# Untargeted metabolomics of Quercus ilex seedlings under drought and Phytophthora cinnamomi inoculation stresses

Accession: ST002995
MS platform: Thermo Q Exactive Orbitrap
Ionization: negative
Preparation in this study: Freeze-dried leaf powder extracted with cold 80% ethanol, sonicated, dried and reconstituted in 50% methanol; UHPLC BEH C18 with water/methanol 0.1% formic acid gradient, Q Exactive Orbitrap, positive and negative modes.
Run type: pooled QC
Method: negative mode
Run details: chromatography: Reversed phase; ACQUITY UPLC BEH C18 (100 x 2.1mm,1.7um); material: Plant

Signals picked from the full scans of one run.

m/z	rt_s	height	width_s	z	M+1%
577.2494	393	1.5e6	4	1	29
377.1190	393	1.2e6	3	-	-
328.0247	393	1.1e6	4	-	-
497.2027	393	1.1e6	5	1	28
679.2599	393	8.4e5	3	-	-
633.2549	393	6.9e5	3	-	-
171.1025	393	6.7e5	7	-	-
401.1429	393	6.4e5	4	-	-
248.9467	393	5.9e5	12	-	-
463.2546	393	5.2e5	6	-	-
251.0899	393	5.1e5	5	-	-
379.1970	394	2.8e6	3	1	14
553.2865	394	1.0e6	3	-	-
347.1706	394	1.0e6	8	-	-
537.1793	394	1.0e6	4	-	-
511.2178	394	8.5e5	3	-	-
447.1855	394	5.8e5	3	-	-
713.2634	394	5.6e5	4	-	-
429.1402	394	5.1e5	4	-	-
557.0906	394	4.8e5	4	-	-
415.1971	394	3.0e6	5	1	25
483.1851	394	2.4e6	5	1	27
543.2074	394	2.0e6	4	1	25
469.1924	394	1.9e6	4	1	17
511.1448	394	1.8e6	4	1	24
512.2033	394	1.5e6	3	-	-
385.1864	394	1.4e6	3	-	-
407.1710	394	8.6e5	3	-	-
453.1750	394	8.1e5	4	-	-
551.2704	395	4.2e6	3	1	27
489.2679	395	3.7e6	4	1	23
387.1445	395	3.1e6	3	1	26
435.2233	395	2.2e6	4	-	-
565.2496	395	1.9e6	4	1	27
601.2496	395	1.9e6	5	1	34
501.1379	395	1.9e6	4	-	-
619.2585	395	1.6e6	4	1	31
503.2113	395	1.2e6	4	1	26
315.1447	395	1.1e6	3	-	-
487.1818	395	9.6e5	3	-	-
639.2275	395	8.9e5	3	-	-
433.1499	395	7.3e5	4	-	-
539.2131	395	6.9e5	4	-	-
375.2744	395	6.8e5	4	-	-
241.8920	395	6.0e5	15	-	-
537.2550	395	4.9e5	5	-	-
753.5127	395	4.7e5	5	-	-
449.2026	396	2.6e6	7	1	20
555.2449	396	1.9e6	5	1	29
685.2495	396	1.9e6	3	-	-
557.2230	396	1.6e6	4	1	30
485.1661	396	1.4e6	4	-	-
243.1235	396	1.2e6	4	-	-
407.1919	396	1.1e6	4	-	-
475.1802	396	1.0e6	4	-	-
385.1500	396	6.8e5	7	-	-
523.2388	396	6.6e5	5	-	-
579.2271	396	6.4e5	6	-	-
271.0611	396	5.9e5	3	-	-
507.2262	396	5.1e5	3	-	-
411.2514	396	5.0e5	3	-	-
615.2657	396	4.8e5	6	-	-
615.2444	397	2.8e6	3	1	36
511.2393	397	2.3e6	6	1	25
559.2177	397	2.2e6	4	1	31
535.2389	397	1.5e6	4	1	26
573.2164	397	1.2e6	4	-	-
555.1326	397	9.8e5	4	-	-
491.2132	397	8.1e5	4	-	-
623.2322	397	7.5e5	3	-	-
483.1507	397	5.8e5	3	-	-
545.1866	398	2.0e6	3	1	21
575.2322	398	1.7e6	4	1	32
431.1556	398	1.2e6	3	-	-
605.2220	398	5.7e5	4	-	-
645.1811	398	5.6e5	3	-	-
487.2158	398	3.6e6	4	1	27
455.2131	398	2.7e6	3	-	-
535.1606	398	2.7e6	3	-	-
489.2320	398	2.0e6	4	1	25
355.0820	398	8.2e5	3	-	-
397.1137	398	6.6e5	3	-	-
469.0748	398	5.7e5	3	-	-
475.1240	398	5.2e5	3	-	-
703.2022	398	5.1e5	3	-	-
273.0767	399	2.7e6	4	1	16
529.1918	399	2.4e6	3	1	29
597.1246	399	2.2e6	3	1	39
581.1858	399	1.5e6	4	1	28
327.2286	399	1.3e6	3	-	-
527.2123	399	1.0e6	6	1	24
513.2309	399	9.5e5	8	-	-
631.2391	399	8.6e5	5	-	-
723.1172	399	8.5e5	5	1	44
597.1788	399	7.2e5	4	1	38
677.1118	399	5.9e5	3	-	-
699.2255	399	4.7e5	6	-	-
112.9821	400	2.3e6	13	-	-
513.1969	400	1.7e6	4	1	24
467.1919	400	1.1e6	7	1	20
653.2214	400	1.0e6	3	-	-
559.2017	400	9.0e5	3	-	-
555.2278	400	8.3e5	3	-	-
557.0906	400	7.9e5	3	-	-
521.2023	400	6.0e5	4	-	-
347.1707	401	4.7e6	7	-	-
521.2231	401	4.6e6	4	1	28
567.1137	401	3.0e6	4	1	28
433.2077	401	2.6e6	4	1	22
601.2127	401	1.8e6	4	-	-
619.2003	401	1.5e6	4	-	-
525.2544	401	1.0e6	5	1	29
551.2131	401	9.9e5	4	-	-
511.1448	401	9.4e5	4	-	-
403.0279	401	9.0e5	3	-	-
543.1712	401	8.9e5	6	-	-
131.9442	401	7.7e5	14	-	-
579.2062	401	6.9e5	4	-	-
112.8191	401	6.1e5	13	-	-
289.0351	401	5.9e5	3	-	-
415.1585	401	5.8e5	6	-	-
603.0958	401	5.6e5	3	-	-
589.2496	402	2.5e6	3	1	32
487.1609	402	1.5e6	4	-	-
245.1392	402	1.1e6	4	-	-
457.1712	402	9.0e5	3	-	-
639.1348	402	7.5e5	4	-	-
479.2131	402	7.1e5	5	-	-
657.2383	402	5.9e5	4	-	-
375.2747	402	5.9e5	7	-	-
509.2025	402	5.7e5	18	-	-
577.2498	402	5.6e5	12	-	-
601.1537	402	5.3e5	4	-	-
629.2236	402	5.1e5	3	-	-
533.2235	402	4.8e5	7	-	-
393.1764	403	5.1e6	4	1	19
461.1639	403	4.4e6	4	1	19
627.1351	403	2.3e6	3	1	30
263.1286	403	2.1e6	4	-	-
517.2282	403	1.7e6	7	1	26
297.0741	403	1.5e6	3	-	-
289.0664	403	1.4e6	3	-	-
565.2496	403	1.3e6	5	-	-
475.1796	403	1.1e6	4	-	-
407.1920	403	9.4e5	4	-	-
213.1131	403	9.3e5	3	-	-
319.0559	403	9.3e5	3	-	-
557.2229	403	8.0e5	4	-	-
565.1526	403	6.7e5	4	-	-
445.1485	403	6.1e5	4	-	-
118.9266	403	5.5e5	16	-	-
225.0738	403	4.7e5	3	-	-
157.0868	403	4.9e6	3	1	7
547.2390	403	3.1e6	4	1	25
265.1054	403	1.7e6	3	-	-
573.2337	403	1.2e6	2	-	-
569.2225	403	1.2e6	5	-	-
421.2078	403	9.4e5	3	-	-
535.2022	403	9.1e5	4	-	-
348.1741	403	8.5e5	7	-	-
341.1002	403	7.1e5	3	-	-
216.9282	403	7.0e5	15	-	-
266.9187	403	7.0e5	12	-	-
585.3486	403	6.6e5	19	1	32
599.2337	404	6.0e5	3	-	-
473.2024	404	5.5e5	8	-	-
479.1549	404	5.2e5	6	-	-
443.2282	404	5.2e5	4	-	-
471.1293	404	5.0e5	3	-	-
384.9348	405	4.5e6	15	-	-
431.1919	405	4.0e6	4	1	22
645.2735	405	2.6e6	4	1	31
585.2343	405	2.4e6	4	-	-
495.1620	405	2.0e6	2	-	-
597.1244	405	2.0e6	3	-	-
445.2440	405	1.9e6	4	1	31
415.1970	405	1.5e6	7	1	23
503.1769	405	1.1e6	3	-	-
551.1765	405	8.8e5	4	-	-
520.9094	405	8.8e5	15	-	-
519.1137	405	8.1e5	3	-	-
489.1766	405	6.9e5	3	-	-
585.1797	406	4.4e6	3	1	27
553.2286	406	3.7e6	4	1	32
463.2184	406	2.6e6	5	1	25
417.1763	406	2.2e6	4	1	19
581.1866	406	1.6e6	4	-	-
535.2386	406	1.6e6	4	1	27
569.1636	406	1.4e6	3	-	-
523.2179	406	1.4e6	4	-	-
621.2160	406	1.2e6	4	1	27
471.1865	406	1.1e6	3	-	-
557.1865	406	7.6e5	3	-	-
533.2596	406	7.3e5	4	-	-
341.1237	406	7.1e5	3	-	-
598.4181	406	7.0e5	2	-	-
455.1707	406	5.0e5	4	-	-
471.1657	407	3.6e6	4	-	-
579.2267	407	3.1e6	4	1	22
643.2389	407	1.4e6	4	1	33
531.2233	407	6.4e5	2	-	-
584.2427	407	5.0e5	3	-	-
423.2961	408	4.9e6	4	1	22
922.5321	408	3.3e6	5	1	58
908.5163	408	2.1e6	4	1	67
93.0686	408	1.9e6	3	-	-
93.0669	408	1.6e6	3	-	-
853.5763	408	1.6e6	5	1	50
531.2059	408	1.2e6	7	1	24
387.1657	408	1.0e6	4	-	-
790.5795	408	1.0e6	4	1	71
317.1601	408	9.6e5	5	-	-
523.2390	408	9.3e5	5	1	42
972.5609	408	8.9e5	4	-	-
902.5638	408	7.9e5	5	1	45
509.1651	408	7.8e5	4	-	-
112.8188	408	5.5e5	5	-	-
92.9553	408	2.4e6	3	-	-
511.2179	408	9.5e5	4	1	22
248.9466	408	6.2e5	36	-	-
481.2287	408	5.9e5	5	-	-
549.2547	409	2.5e6	14	-	-
501.1766	409	2.4e6	3	1	26
589.2484	409	1.3e6	4	-	-
489.1036	409	9.0e5	3	-	-
443.1919	409	8.0e5	7	-	-
593.2441	409	5.3e5	4	-	-
613.2286	410	1.3e6	3	1	33
581.3163	410	1.2e6	3	1	28
467.3233	410	1.0e6	3	-	-
477.1977	410	9.5e5	5	1	30
213.1131	410	5.7e5	3	-	-
585.2338	411	2.7e6	3	1	34
477.2337	411	2.6e6	4	1	25
631.2394	411	1.3e6	3	1	44
583.2391	411	1.2e6	12	-	-
603.2444	411	1.0e6	4	1	34
641.1669	411	7.0e5	8	-	-
543.2057	411	6.3e5	5	-	-
508.1994	411	4.8e5	7	-	-
551.1767	412	2.0e6	3	-	-
587.2494	412	1.2e6	2	-	-
505.2293	412	9.9e5	5	1	25
557.2600	412	9.4e5	5	1	24
475.2184	412	8.2e5	6	1	21
241.1079	412	8.0e5	5	-	-
619.1641	412	5.8e5	3	-	-
427.1968	412	5.1e5	3	-	-
113.1531	412	5.0e5	7	-	-
489.2679	412	3.1e6	5	1	26
421.2804	412	2.9e6	5	1	24
577.2109	412	1.2e6	5	1	26
569.2590	412	1.1e6	4	1	32
493.2079	412	9.8e5	4	1	30
465.1758	412	9.0e5	4	-	-
641.2810	412	8.6e5	4	1	31
567.2652	412	8.5e5	5	1	26
551.2126	412	7.8e5	4	-	-
561.1946	412	5.7e5	5	-	-
499.1817	413	4.0e6	5	1	29
583.2178	413	1.4e6	4	-	-
395.1471	413	1.3e6	4	-	-
214.1447	413	1.1e6	3	-	-
429.1530	413	1.1e6	4	-	-
547.2023	413	1.0e6	6	1	25
503.2127	413	9.5e5	4	1	20
555.2444	413	7.8e5	6	1	45
181.0868	413	7.3e5	4	-	-
367.1522	413	7.3e5	4	-	-
567.1696	413	7.3e5	5	1	27
387.1656	413	7.0e5	4	-	-
671.2917	413	6.4e5	3	-	-
331.1755	413	5.4e5	6	-	-
419.1920	414	2.4e6	5	1	23
553.2286	414	2.0e6	4	1	29
645.2739	414	1.1e6	5	1	25
241.1444	414	9.3e5	4	-	-
483.2084	414	7.8e5	5	-	-
419.0979	414	7.1e5	3	-	-
581.2235	414	7.0e5	3	-	-
563.2325	414	5.9e5	5	-	-
577.2861	415	3.4e6	9	1	33
557.1636	415	2.9e6	8	1	22
443.2283	415	2.9e6	4	1	25
511.2156	415	1.8e6	4	1	28
413.1450	415	1.8e6	3	-	-
473.1814	415	1.5e6	3	-	-
495.1640	415	1.4e6	7	-	-
579.2071	415	1.0e6	3	-	-
625.2490	415	8.3e5	7	-	-
481.1325	415	7.5e5	3	-	-
625.1508	415	5.7e5	8	-	-
207.0660	415	5.1e5	5	-	-
513.1600	415	4.8e5	4	-	-
553.2861	416	4.9e6	3	1	25
585.2544	416	2.6e6	4	1	31
495.1869	416	2.6e6	4	1	23
609.1245	416	1.8e6	5	1	37
621.2735	416	1.6e6	3	-	-
495.2443	416	1.2e6	5	1	29
591.1381	416	1.1e6	7	1	35
595.2386	416	1.1e6	3	-	-
281.1028	416	1.0e6	3	-	-
569.3538	416	1.0e6	5	-	-
515.1760	416	7.6e5	3	-	-
547.2390	416	7.3e5	14	1	33
577.1221	416	6.2e5	10	1	35
379.2695	416	6.0e5	4	-	-
541.2286	416	5.5e5	5	-	-
585.2181	417	4.1e6	4	1	35
481.2076	417	3.9e6	4	1	28
513.2310	417	2.3e6	4	-	-
405.1763	417	2.2e6	4	-	-
595.2008	417	1.3e6	4	1	40
571.2390	417	1.2e6	5	1	25
475.1243	417	1.1e6	3	-	-
517.1319	417	9.3e5	3	-	-
529.1917	417	9.3e5	3	-	-
607.2002	417	6.8e5	4	-	-
463.2548	417	6.1e5	6	-	-
527.2126	417	6.1e5	5	-	-
503.1923	417	5.9e5	6	-	-
597.2548	417	5.8e5	4	-	-
531.2433	417	5.8e5	5	-	-
549.1965	417	5.1e5	5	1	30
489.1036	417	2.5e6	3	1	24
535.2746	417	8.4e5	5	1	41
550.2578	417	7.9e5	7	-	-
631.2022	417	6.3e5	5	-	-
413.1812	417	6.1e5	3	-	-
857.3226	417	4.8e5	4	-	-
271.0610	418	4.5e6	4	1	20
523.2180	418	1.6e6	4	1	30
653.2439	418	9.0e5	4	1	33
403.1394	418	7.4e5	3	-	-
266.9187	418	6.9e5	10	-	-
440.3125	418	6.8e5	3	-	-
489.1767	418	6.0e5	4	-	-
551.2705	419	2.0e6	3	1	21
443.1320	419	1.6e6	3	-	-
329.1392	419	1.3e6	3	-	-
509.1447	419	1.1e6	3	-	-
539.1556	419	8.4e5	3	-	-
509.2417	419	8.2e5	13	-	-
535.1813	419	7.7e5	3	-	-
615.2072	419	7.0e5	8	1	37
112.8193	419	6.0e5	7	-	-
619.2585	419	5.9e5	4	-	-
603.2438	419	5.4e5	5	-	-
481.2288	420	4.5e6	4	1	25
483.1870	420	2.7e6	4	-	-
112.9818	420	2.4e6	17	-	-
549.2159	420	1.8e6	4	1	29
535.2026	420	1.7e6	4	-	-
537.2336	420	1.7e6	5	1	31
461.2389	420	1.6e6	6	-	-
489.1976	420	1.2e6	11	1	25
459.1868	420	9.6e5	15	-	-
439.2909	420	8.1e5	4	-	-
589.2477	420	7.9e5	4	-	-
495.1649	420	6.9e5	3	-	-
489.2679	421	1.7e6	20	-	-
711.3954	421	1.3e6	4	1	45
333.1089	421	1.2e6	3	-	-
966.6599	421	7.4e5	3	1	50
105.5223	421	7.3e5	3	-	-
587.2323	421	6.4e5	5	1	30
511.1809	421	6.1e5	5	-	-
421.2441	421	5.8e5	4	-	-
575.1957	421	4.3e6	4	1	29
479.1920	421	3.3e6	4	1	29
1017.6580	421	2.5e6	3	1	48
461.2027	421	2.4e6	5	1	31
939.6416	421	2.4e6	3	1	57
519.2438	421	2.1e6	11	1	25
567.2442	421	1.5e6	6	-	-
1035.6163	421	1.4e6	3	1	62
559.1791	421	1.0e6	5	-	-
1001.6420	421	9.8e5	3	1	72
105.5201	421	7.3e5	3	-	-
567.2654	421	7.0e5	6	-	-
1021.6014	421	6.5e5	3	-	-
657.2761	421	4.9e5	5	-	-
567.2078	422	4.3e6	4	1	32
635.1948	422	2.3e6	4	1	40
152.9779	422	2.1e6	66	-	-
445.2075	422	1.2e6	5	-	-
541.1918	422	8.0e5	3	-	-
589.1895	422	7.7e5	2	-	-
248.9497	422	6.4e5	5	-	-
619.1788	422	4.8e5	3	-	-
569.3538	423	2.2e6	5	1	33
513.1968	423	2.1e6	4	1	28
809.3021	423	1.4e6	4	1	58
567.1723	423	1.3e6	5	1	27
511.2391	423	1.2e6	3	-	-
567.1138	423	1.1e6	3	-	-
627.1899	423	9.2e5	3	-	-
637.3413	423	9.1e5	5	-	-
201.1131	423	6.5e5	4	-	-
